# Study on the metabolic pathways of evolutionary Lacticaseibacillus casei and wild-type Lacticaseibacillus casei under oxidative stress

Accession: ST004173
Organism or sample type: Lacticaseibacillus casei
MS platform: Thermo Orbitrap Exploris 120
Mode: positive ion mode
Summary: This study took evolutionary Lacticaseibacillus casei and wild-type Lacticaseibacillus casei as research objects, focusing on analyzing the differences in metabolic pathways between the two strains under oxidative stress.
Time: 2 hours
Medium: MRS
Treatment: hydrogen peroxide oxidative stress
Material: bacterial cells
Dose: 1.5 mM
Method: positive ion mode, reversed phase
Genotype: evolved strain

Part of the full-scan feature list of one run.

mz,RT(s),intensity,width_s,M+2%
100.510,1,2.8e6,1,-
99.013,1,9.8e6,1,-
318.886,1,2.3e6,2,33
328.915,1,1.3e7,1,8
100.510,1,1.3e7,1,-
90.007,1,1.2e7,1,-
139.963,1,1.2e7,1,9
180.990,1,1.2e7,1,12
110.522,1,1.0e7,2,-
87.004,1,9.5e6,2,-
109.022,1,8.7e6,1,-
186.981,1,7.7e6,1,12
138.480,1,7.4e6,1,-
126.972,1,6.4e6,1,-
305.899,1,5.8e6,1,-
90.005,1,5.8e6,1,-
142.962,1,5.6e6,1,10
285.893,1,5.1e6,1,-
98.014,1,5.1e6,1,-
140.962,1,5.0e6,1,87
97.969,1,4.9e6,1,-
181.988,1,4.9e6,1,-
144.982,1,4.7e6,1,-
149.988,1,4.6e6,1,-
143.959,1,4.4e6,1,-
111.968,1,4.1e6,1,-
195.993,1,3.8e6,1,-
109.521,1,3.5e6,1,-
246.862,1,3.4e6,1,-
116.524,1,3.3e6,1,-
111.522,1,3.2e6,2,-
167.998,1,3.1e6,1,-
91.009,1,2.9e6,1,-
131.974,1,2.8e6,2,-
77.001,1,2.8e6,1,-
89.011,1,2.7e6,1,-
286.891,1,2.5e6,1,-
223.988,1,2.5e6,3,-
146.980,1,2.5e6,1,-
304.892,1,2.5e6,2,-
140.996,1,2.5e6,1,-
96.011,1,2.4e6,1,-
92.503,1,2.4e6,1,-
91.006,1,2.3e6,1,-
138.980,1,2.2e6,1,-
276.896,1,2.2e6,2,-
282.910,2,2.1e6,28,-
97.514,3,3.5e6,3,-
88.509,4,6.4e6,2,-
88.076,4,4.1e6,3,-
113.964,5,8.5e6,1,-
111.020,5,9.0e6,1,-
113.964,6,7.8e6,1,-
97.514,6,2.1e6,3,-
113.964,8,7.7e6,3,-
100.510,8,2.4e6,2,-
111.020,8,8.7e6,6,-
88.509,8,5.7e6,4,-
91.505,8,3.8e6,8,-
97.514,8,2.2e6,2,-
100.510,9,2.7e6,14,-
77.999,9,4.5e6,6,-
88.509,11,5.5e6,3,-
88.509,14,5.0e6,4,-
76.039,14,2.2e6,13,-
91.505,15,3.5e6,4,-
111.020,15,9.0e6,5,-
113.964,16,6.6e6,3,-
91.505,17,3.0e6,2,-
99.512,19,6.6e6,7,-
91.505,19,3.3e6,3,-
111.020,19,9.3e6,6,-
113.964,19,6.5e6,5,-
88.509,19,4.8e6,3,-
199.988,19,3.7e6,28,-
77.999,19,4.0e6,3,-
88.509,21,4.1e6,4,-
88.076,24,4.2e6,12,-
111.020,25,8.5e6,3,-
118.086,25,7.1e6,2,-
88.509,25,4.4e6,2,4
77.999,25,3.7e6,4,-
113.964,25,5.8e6,6,-
100.510,25,2.6e6,7,-
111.020,26,8.0e6,2,-
99.512,26,5.8e6,5,-
77.999,27,3.5e6,2,-
88.509,27,4.3e6,1,-
81.520,29,1.2e7,1,-
174.136,29,2.7e6,3,-
95.044,29,1.1e7,1,-
202.629,29,5.3e6,3,-
112.006,29,2.7e6,1,-
140.962,30,1.3e7,1,-
98.013,30,1.1e7,1,-
146.165,30,5.2e6,3,-
266.658,30,4.6e6,3,-
102.115,30,2.6e6,4,-
203.223,30,1.2e7,3,-
272.941,30,3.7e6,3,-
93.602,30,2.9e6,3,-
255.938,30,2.8e6,1,-
308.218,30,2.6e6,3,-
365.276,30,2.6e6,2,-
244.947,30,2.5e6,3,-
173.626,30,2.3e6,3,-
91.027,30,8.1e6,1,-
216.632,30,4.0e6,4,-
207.111,30,2.7e6,4,-
271.916,30,2.3e6,3,-
142.589,31,4.3e6,4,-
84.038,31,4.1e6,3,-
129.979,31,3.4e6,3,-
129.594,31,2.0e6,3,-
94.547,31,1.2e7,3,-
103.123,31,8.4e6,1,-
94.544,31,3.5e6,3,-
187.629,31,2.3e6,3,-
153.993,31,2.1e6,3,-
257.977,31,1.2e7,2,16
102.553,31,8.2e6,3,-
124.041,31,5.2e6,3,-
213.614,31,3.8e6,4,-
89.510,31,3.3e6,4,-
195.621,31,3.0e6,4,-
138.107,31,2.9e6,3,-
353.947,31,2.7e6,3,-
266.179,31,2.1e6,3,-
245.142,31,2.1e6,3,-
259.627,31,2.1e6,3,-
71.029,31,1.5e7,2,-
270.919,31,1.4e7,2,-
111.009,31,1.3e7,2,-
254.942,31,1.3e7,2,-
83.517,31,1.2e7,3,-
91.027,31,1.2e7,3,-
97.991,31,1.1e7,3,-
295.968,31,1.0e7,3,14
280.993,31,9.4e6,3,16
255.945,31,9.1e6,3,-
75.032,31,8.6e6,3,-
198.940,31,8.0e6,2,13
112.967,31,7.8e6,3,-
225.986,31,6.9e6,2,-
216.950,31,6.6e6,3,14
214.917,31,6.5e6,3,-
272.952,31,6.3e6,3,18
224.990,31,6.3e6,2,-
190.979,31,6.2e6,3,-
100.024,31,6.2e6,3,18
82.019,31,5.9e6,3,-
149.953,31,5.4e6,3,-
77.500,31,5.3e6,3,-
92.522,31,5.0e6,3,-
95.545,31,4.8e6,3,-
129.020,31,4.7e6,3,-
192.976,31,4.5e6,3,-
110.541,31,4.4e6,3,-
169.046,31,4.3e6,3,-
185.103,31,4.0e6,4,-
127.003,31,3.7e6,1,-
70.514,31,3.7e6,3,-
72.028,31,3.7e6,3,-
263.933,31,3.4e6,2,-
138.511,31,3.2e6,3,-
90.028,31,3.1e6,2,-
133.584,31,2.9e6,3,-
251.160,31,2.9e6,3,-
229.893,31,2.9e6,2,-
265.930,31,2.9e6,2,-
194.975,31,2.7e6,3,-
71.529,31,2.7e6,3,-
139.018,31,2.7e6,3,-
209.624,31,2.5e6,4,-
117.997,31,2.5e6,2,-
369.924,31,2.4e6,3,-
153.948,31,2.2e6,3,-
138.066,31,2.1e6,3,-
72.009,31,2.1e6,3,-
139.098,31,2.1e6,4,-
279.911,31,2.1e6,3,-
256.939,31,2.1e6,3,-
288.930,31,2.0e6,2,-
109.521,32,1.1e7,3,-
143.997,32,8.8e6,3,-
102.535,32,5.1e6,4,-
246.132,32,4.6e6,3,-
151.950,32,3.5e6,3,-
124.584,32,3.4e6,2,-
158.972,32,3.1e6,3,-
91.542,32,2.8e6,3,-
72.081,32,2.5e6,3,-
146.087,32,2.3e6,2,-
89.545,32,2.3e6,3,-
311.946,32,2.1e6,3,-
258.145,32,2.1e6,2,-
131.081,32,2.1e6,3,-
86.506,32,2.0e6,3,-
129.576,32,4.5e6,3,-
99.531,32,4.2e6,3,-
